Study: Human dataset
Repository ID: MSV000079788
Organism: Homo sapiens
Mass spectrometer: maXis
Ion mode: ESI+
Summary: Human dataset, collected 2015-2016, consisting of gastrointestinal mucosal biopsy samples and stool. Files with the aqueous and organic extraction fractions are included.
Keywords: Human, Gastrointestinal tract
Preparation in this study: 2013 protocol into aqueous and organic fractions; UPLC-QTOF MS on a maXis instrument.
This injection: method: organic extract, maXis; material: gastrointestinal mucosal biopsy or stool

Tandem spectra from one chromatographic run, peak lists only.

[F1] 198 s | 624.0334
331.9547:2
393.9706:4
413.9769:2
415.9712:2
455.9854:3
475.9927:3
477.9886:5
540.0046:15
541.0078:2
558.0145:5
622.0288:100
622.1085:2
624.0340:3

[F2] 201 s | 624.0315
331.9542:2
393.9694:4
413.9758:3
455.9880:3
475.9909:4
477.9879:6
540.0042:14
558.0150:4
622.0289:100
624.0307:4

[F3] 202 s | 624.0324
289.9430:2
331.9514:3
393.9691:4
413.9752:2
415.9714:3
455.9874:4
475.9923:3
477.9874:6
540.0047:17
541.0081:3
558.0155:6
622.0287:100
624.0330:3

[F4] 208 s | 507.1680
107.0830:12
133.0638:100
134.0668:20
189.0205:88
190.0235:13
207.0322:80
208.0332:10
225.0418:70
226.0474:11
243.0534:56
282.0695:23
298.0644:8
300.0747:11
328.0750:11
339.0893:11
354.0570:10
357.1021:25
375.1097:31

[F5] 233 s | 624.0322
331.9523:3
393.9697:4
413.9742:3
415.9720:2
455.9865:3
475.9939:4
477.9883:5
540.0034:13
541.0063:2
558.0149:5
622.0282:100
624.0337:4

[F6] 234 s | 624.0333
331.9525:3
393.9695:4
413.9762:3
455.9847:5
475.9937:4
477.9884:7
540.0053:14
541.0083:2
558.0161:5
622.0291:100
624.0323:2

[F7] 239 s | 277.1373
100.9536:9
133.0626:13
135.0834:9
149.0189:14
152.1469:10
154.9921:10
164.0573:10
170.9504:10
176.1131:10
184.9074:9
190.1390:11
192.0405:9
199.0255:9
201.0514:10
243.0534:9
249.1153:9
267.1250:9
277.1357:100

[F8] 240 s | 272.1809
107.0839:18
109.0986:39
111.0781:15
119.0833:11
121.1009:11
125.0944:16
135.0775:15
137.0921:9
139.0732:19
149.1292:32
151.1442:32
167.1399:21
175.1439:16
191.1406:13
193.1588:13
195.1337:100
196.1387:22
255.1516:11

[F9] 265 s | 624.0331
393.9705:3
413.9769:2
415.9717:2
455.9868:3
475.9937:3
477.9883:5
540.0047:11
558.0162:4
622.0291:100
624.0346:3

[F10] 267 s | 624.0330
331.9532:4
351.9584:3
393.9683:5
413.9752:3
415.9703:3
455.9865:3
475.9934:4
477.9876:7
540.0049:16
541.0096:2
558.0154:5
622.0294:100
624.0332:3

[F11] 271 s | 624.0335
331.9532:3
393.9700:4
413.9777:3
415.9717:2
455.9858:3
475.9930:4
477.9883:5
540.0046:16
558.0165:6
622.0286:100
624.0313:4

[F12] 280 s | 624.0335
331.9524:2
393.9684:4
413.9760:3
455.9867:3
475.9925:3
477.9894:5
540.0037:18
558.0158:6
622.0289:100
624.0335:3

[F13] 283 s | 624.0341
331.9521:2
393.9708:4
413.9767:2
415.9698:3
455.9858:3
475.9902:4
477.9894:4
540.0049:15
558.0139:5
622.0292:100
624.0306:4

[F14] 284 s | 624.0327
331.9535:2
393.9698:3
413.9747:3
415.9705:3
455.9867:3
475.9921:3
477.9878:5
540.0052:13
541.0093:3
558.0159:5
622.0293:100
624.0329:3

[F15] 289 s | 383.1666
98.9849:5
101.0599:9
119.0838:6
139.1141:6
151.0084:6
175.0151:100
193.0196:7
220.1005:5
225.0329:7
227.0487:14
231.0736:18
254.1705:5
274.9400:6
275.0659:24
331.1282:71
332.1278:9
343.0922:10
360.2462:6

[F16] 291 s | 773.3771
175.0144:11
184.0716:4
231.0772:12
275.0683:3
331.1282:100
332.1329:15
333.1328:5
387.1918:65
388.1385:2
388.1943:17
389.1964:2
409.1766:3

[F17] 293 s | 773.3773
152.0581:12
184.0722:27
264.0184:12
270.0408:12
275.0752:13
324.9718:12
331.1295:100
350.1570:14
387.1913:45
388.1925:15
409.1667:15
437.1907:30
438.1850:16
453.1909:17
454.1883:15
489.1412:12
629.5456:14
639.1154:11

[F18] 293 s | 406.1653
151.0156:14
175.0149:30
181.0241:20
191.0094:13
218.0085:14
225.9748:14
226.0680:14
267.0601:16
275.0677:17
276.0947:15
289.8134:14
309.2104:14
313.1987:14
331.1299:100
332.1291:18
387.1904:26
389.2362:14
406.1625:16

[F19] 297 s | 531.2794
107.0859:4
117.0704:2
118.0866:3
119.0862:100
120.0891:10
133.0650:16
135.0807:7
263.1292:10
264.1320:2

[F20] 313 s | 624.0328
393.9677:4
415.9726:3
455.9879:3
475.9952:3
477.9889:4
540.0055:15
541.0110:2
558.0186:3
622.0288:100
624.0334:3

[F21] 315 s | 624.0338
351.9591:2
361.2717:2
393.9686:4
413.9761:2
415.9695:2
455.9854:2
475.9929:4
477.9882:5
540.0059:15
541.0073:2
558.0162:5
622.0289:100
624.0319:4

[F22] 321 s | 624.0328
393.9692:4
413.9745:3
415.9705:3
455.9870:4
475.9902:4
477.9892:6
540.0058:15
541.0053:2
558.0165:6
622.0287:100
624.0326:4

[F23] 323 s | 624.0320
351.9579:2
393.9682:5
413.9758:3
415.9726:2
455.9847:3
475.9908:3
477.9874:5
540.0054:13
541.0059:2
558.0163:4
622.0284:100
624.0325:4

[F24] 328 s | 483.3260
104.1064:15
124.9991:7
166.0624:5
184.0729:100
185.0759:6
258.1088:3
299.2541:5
464.3152:6
483.3258:2

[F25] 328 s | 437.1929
111.0775:10
136.9259:10
140.0691:12
172.0423:13
182.0098:13
195.1408:13
206.0011:10
231.1385:11
261.0779:10
269.0880:10
337.1752:10
337.2023:15
339.1418:10
341.2332:10
344.2091:10
354.7850:11
391.1526:10
437.1924:100

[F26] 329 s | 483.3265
103.9711:2
104.1059:24
124.9988:9
151.0769:3
163.0126:3
166.0632:3
184.0721:100
185.0746:10
186.0768:6
258.1093:4
299.2564:8
311.2608:2
483.3218:5

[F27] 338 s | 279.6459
96.0859:13
104.1060:35
112.9896:56
118.9169:14
124.9999:19
135.9237:23
136.9295:47
139.0333:12
149.0206:14
162.9452:54
163.0201:20
167.0652:12
180.9610:22
184.0715:100
192.9549:21
228.9775:13
252.2690:21
264.2729:15

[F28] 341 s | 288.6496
102.9240:19
106.1166:11
136.9301:100
147.1110:11
151.9923:13
154.9409:48
156.9706:12
167.9736:12
172.9530:11
176.9688:17
184.0325:14
184.0715:16
186.9754:11
192.9539:45
199.9390:11
210.9651:25
234.0189:11
237.9910:17

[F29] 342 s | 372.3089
95.0889:16
113.0598:17
133.0574:16
147.9486:16
184.0754:17
192.9855:18
207.1353:16
210.9607:16
211.9117:17
243.1124:18
245.1434:19
254.1259:17
297.9854:21
313.2358:39
317.9863:18
326.2059:24
329.1962:17
372.3093:100

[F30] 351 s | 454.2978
95.0842:2
98.9833:4
155.0095:7
173.0195:3
216.0622:2
239.2358:5
257.2461:2
282.2787:27
283.2811:5
313.2750:100
313.8529:2
314.2764:32
315.2789:3

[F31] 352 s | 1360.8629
313.2730:26
314.2761:5
393.2391:3
436.2810:17
437.2844:5
454.2923:100
455.2954:25
456.2974:4
907.5776:3

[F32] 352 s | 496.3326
104.1046:18
124.9969:7
166.0591:2
184.0706:100
185.0724:5
258.1043:2
313.2677:4
478.3206:4
496.3315:15

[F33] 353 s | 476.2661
120.9626:9
136.9276:6
176.9859:6
194.9978:24
290.9283:5
308.9424:6
313.2681:37
314.2680:14
353.2600:5
415.2157:17
416.2192:8
431.1774:5
433.2253:100
434.2277:12
435.2285:11
449.1918:4
467.1973:7
476.2681:7

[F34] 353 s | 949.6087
104.1042:8
184.0695:22
478.3202:4
496.3316:100
497.3347:23
498.3365:4

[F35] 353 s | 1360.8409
104.1041:11
179.9824:6
184.0696:9
219.1719:5
283.2690:5
313.2680:33
314.2688:12
436.2756:15
437.2715:5
454.0712:5
454.2841:100
455.2851:23
459.2432:9
460.3235:5
479.3299:5
486.5054:5
496.3306:19
518.3167:8

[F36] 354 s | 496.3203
104.1022:47
105.1044:4
124.9932:26
163.0067:2
166.0538:10
184.0666:100
185.0668:21
186.0676:3
258.0967:10
313.2578:19
314.2604:3
419.2333:2
478.3058:18
479.3090:3
496.3172:31

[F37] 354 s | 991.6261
104.1015:25
184.0641:41
185.0659:3
478.3054:10
479.3079:2
496.3180:100
497.0463:3
497.3191:54
498.3206:7
510.3290:2
599.4088:2
991.6253:26

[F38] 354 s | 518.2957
104.1010:31
146.9734:23
184.0631:4
313.2570:22
314.2595:6
415.2005:2
459.2254:100
460.2281:19
461.2282:4
478.3036:3
518.2950:13

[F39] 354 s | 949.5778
104.1009:10
184.0632:21
478.3038:5
496.3145:100
497.3165:27
498.3177:5

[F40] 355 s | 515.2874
104.1009:40
146.9731:17
162.9375:5
180.9476:2
184.0630:6
240.0868:4
313.2572:31
314.2596:4
415.2000:4
449.1764:4
459.2246:100
460.2281:12
478.2371:4
478.3043:11
479.3066:3
485.7516:3
515.2897:3

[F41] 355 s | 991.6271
104.1013:17
184.0643:32
478.3055:8
496.3177:100
497.3188:36
498.3203:5
991.6248:17

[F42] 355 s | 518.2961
104.1010:27
146.9732:21
184.0629:4
313.2574:20
314.2599:4
415.2013:3
459.2250:100
460.2283:20
461.2307:3
478.3047:4
518.2938:12

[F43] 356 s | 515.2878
104.1009:44
146.9738:18
162.9371:5
180.9475:3
184.0632:6
212.0394:3
313.2568:28
314.2585:4
415.1995:3
419.2325:3
449.1734:4
459.2246:100
460.2281:11
478.2360:3
478.3041:15
479.3071:5
485.7513:3
515.2861:4

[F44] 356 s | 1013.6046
104.1012:35
105.1034:2
184.0637:4
459.2246:37
460.2288:9
496.3134:8
515.2880:3
518.2949:100
519.2979:23
520.3023:4
762.9390:4
763.4422:3
1011.0978:2
1013.6043:15

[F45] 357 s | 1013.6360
104.1044:64
105.1077:8
124.9976:4
184.0709:19
339.2835:5
459.2397:49
460.2437:7
461.2430:8
478.3217:4
496.3336:24
497.3311:5
515.3054:5
515.7953:5
518.3117:100
519.3151:33
520.3206:5
763.4663:4
1013.6407:11

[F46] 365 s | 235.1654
107.0460:5
123.0404:8
163.0711:5
164.0745:2
179.1028:100
180.1065:15
219.1348:6
235.1644:85

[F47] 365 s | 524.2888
95.0820:4
97.0992:5
98.9819:12
106.0482:7
111.1134:6
124.9965:9
135.1140:6
155.0070:19
163.1431:5
173.0173:16
184.0697:91
185.0754:6
247.2409:5
265.2469:18
266.2557:5
339.2834:100
340.2873:22
352.2777:16

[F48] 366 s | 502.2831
120.9649:8
176.9876:9
192.9488:8
194.9985:18
210.9636:7
235.1651:17
339.2126:7
339.2835:35
361.2676:12
379.2736:8
441.2309:13
445.2650:9
457.1931:18
459.2396:100
460.2429:17
475.2045:24
476.2041:18
502.2829:10

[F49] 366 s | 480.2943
109.0967:2
121.0953:2
135.1113:2
155.0035:5
173.0137:2
216.0544:2
247.2322:2
265.2420:4
308.2831:16
309.2865:3
339.2777:100
340.2802:18
341.2823:3

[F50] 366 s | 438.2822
155.0039:7
266.2741:100
267.2769:16
284.2834:26
285.2865:4
364.2470:6
420.2691:6
438.2811:7

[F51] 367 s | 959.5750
155.0040:2
216.0551:5
308.2825:5
339.2773:80
340.2800:17
341.2837:2
419.2395:7
462.2812:22
463.2843:6
480.2925:100
481.2948:27
482.2956:4

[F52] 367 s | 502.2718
95.0816:4
120.9595:6
136.9246:6
194.9964:14
308.9328:4
339.2763:45
340.2785:12
361.2585:4
379.2647:5
441.2208:19
442.2266:5
457.1839:15
459.2309:100
460.2341:19
461.2361:6
475.1949:23
476.1966:8
502.2719:8

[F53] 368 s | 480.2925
98.9789:3
109.0957:3
121.0950:4
135.1098:5
155.0024:6
173.0122:3
216.0527:3
247.2297:3
265.2398:6
308.2804:26
309.2830:6
339.2757:100
340.2775:36
341.2794:4

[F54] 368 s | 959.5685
155.0026:2
216.0525:5
308.2800:6
339.2747:100
340.2772:22
341.2787:2
419.2360:8
462.2772:29
463.2794:6
480.2885:88
481.2901:28
482.2923:4

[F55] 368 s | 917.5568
155.0021:7
198.0422:4
216.0536:7
266.2706:13
284.2801:12
308.2782:5
339.2730:100
340.2761:24
364.2453:3
419.2363:11
420.2658:11
438.2774:68
439.2805:14
462.2770:24
463.2787:8
480.2867:82
481.2892:22
482.2883:4

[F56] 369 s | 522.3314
104.1015:15
124.9928:5
184.0645:100
185.0670:6
258.0978:3
339.2733:3
504.3201:4
522.3312:16

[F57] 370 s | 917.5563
142.0182:11
155.0012:6
216.0550:6
265.2378:8
266.2716:14
284.2780:7
308.2788:9
339.2723:100
340.2747:33
364.2394:6
419.2342:10
420.2633:13
438.2765:59
439.2767:16
462.2763:21
463.2761:6
480.2853:64
481.2900:18

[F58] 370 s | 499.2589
104.1003:11
136.9242:14
184.0642:60
192.9480:15
194.9931:16
210.9589:8
228.9656:7
308.9291:7
339.2717:57
340.2766:8
361.2561:15
379.2597:8
419.1652:7
441.2152:18
457.1830:30
459.2250:100
475.1903:54
476.1937:21

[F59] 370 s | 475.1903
118.0804:13
134.9727:11
135.1092:12
136.9243:20
154.9350:18
172.9508:12
173.0212:13
181.0159:11
184.0602:18
192.9472:11
210.9539:20
228.9643:19
264.1163:11
308.2782:24
326.9417:11
339.2711:100
457.1818:28
475.1904:25

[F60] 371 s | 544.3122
104.1014:26
105.1055:3
146.9743:22
184.0645:3
339.2719:17
340.2744:4
441.2167:3
475.1860:2
485.2406:100
485.3001:4
486.2442:22
487.2464:6
504.3245:4
544.3114:16

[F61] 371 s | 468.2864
155.0029:6
173.0126:4
184.0621:3
198.0493:3
216.0489:3
253.2425:2
296.2806:19
297.2864:3
327.2734:100
328.2772:21
329.2784:4

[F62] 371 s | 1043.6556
104.1012:15
184.0641:24
504.3188:4
522.3310:100
523.3338:28
524.3349:5
1043.6559:10

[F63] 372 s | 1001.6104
104.1012:12
184.0639:25
480.3244:3
504.3182:4
522.3306:100
523.3323:26
524.3385:8
544.3108:4

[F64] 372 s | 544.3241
104.1032:37
105.1052:2
146.9771:21
162.9415:2
176.9875:2
184.0680:6
339.2791:21
340.2848:4
361.2608:3
441.2249:2
457.1824:2
485.2515:100
486.2524:27
487.2556:6
488.2560:2
504.3271:3
544.3232:12

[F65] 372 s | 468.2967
93.0638:2
95.0819:4
98.9818:5
123.1117:2
137.1276:4
155.0050:6
173.0145:2
184.0678:2
198.0472:2
216.0620:5
234.0236:3
296.2878:18
297.2876:3
298.3014:2
327.2807:100
328.2843:26
329.2878:4
407.2510:2

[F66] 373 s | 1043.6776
104.1032:16
184.0685:28
185.0707:2
339.2785:2
485.2459:3
504.3327:7
505.3433:2
522.3417:100
523.3438:31
524.3505:5
544.3231:4
545.3275:3
1043.6777:9

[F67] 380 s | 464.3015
95.0815:10
98.9816:7
118.0809:4
140.0643:5
149.1237:4
155.0053:6
292.1361:4
292.2920:100
293.2951:25
296.2882:4
310.3016:22
311.3036:11
327.2832:18
337.2617:8
390.2624:9
401.1609:4
446.2913:7
464.3017:9

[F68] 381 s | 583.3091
96.0912:10
102.0528:10
108.0062:8
112.9941:8
124.9955:12
144.0612:8
147.0703:22
155.0064:100
175.0667:11
184.0682:68
228.0007:9
268.2661:11
275.0851:9
307.1757:8
332.8554:9
341.2952:47
342.2946:17
368.1470:8

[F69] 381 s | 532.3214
104.1038:17
121.0959:6
146.9754:20
147.1139:5
184.0693:6
327.2825:17
339.2837:8
389.2953:7
391.2754:16
392.2792:7
429.2231:5
472.2714:6
473.2516:100
474.2499:26
478.3227:5
492.3311:6
530.3087:5
532.3236:16

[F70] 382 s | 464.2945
95.0799:2
109.0954:3
142.0198:3
155.0032:8
292.2869:100
293.2905:20
294.2943:3
310.2968:30
311.3019:9
390.2593:8
446.2845:8
447.2891:2
464.2934:10

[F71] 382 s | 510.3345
104.1020:20
124.9934:7
166.0553:2
184.0652:100
185.0679:6
258.0983:3
327.2749:4
492.3235:6
510.3340:17

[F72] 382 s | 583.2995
98.9791:15
109.0936:7
109.1145:5
123.1103:4
147.0693:8
155.0028:100
155.0398:6
156.0053:11
175.0633:8
184.0659:27
240.0916:5
267.2561:14
268.2617:5
317.0512:9
341.2905:37
342.2909:18
429.3101:6
430.3134:5

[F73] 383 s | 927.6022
142.0217:2
155.0057:4
173.0148:4
198.0475:3
292.2932:22
293.2977:5
310.3048:17
311.3054:4
390.2678:6
391.2704:2
446.2937:16
447.2970:4
464.3042:100
465.3072:28
466.3101:5

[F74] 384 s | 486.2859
136.9286:12
145.9941:7
154.9403:10
176.9883:45
177.9928:7
184.0705:7
192.9512:16
210.9640:9
252.9131:8
292.2936:12
310.3018:12
425.2325:13
441.1940:10
443.2447:100
444.2467:35
459.2096:22
460.2140:10
486.2828:17
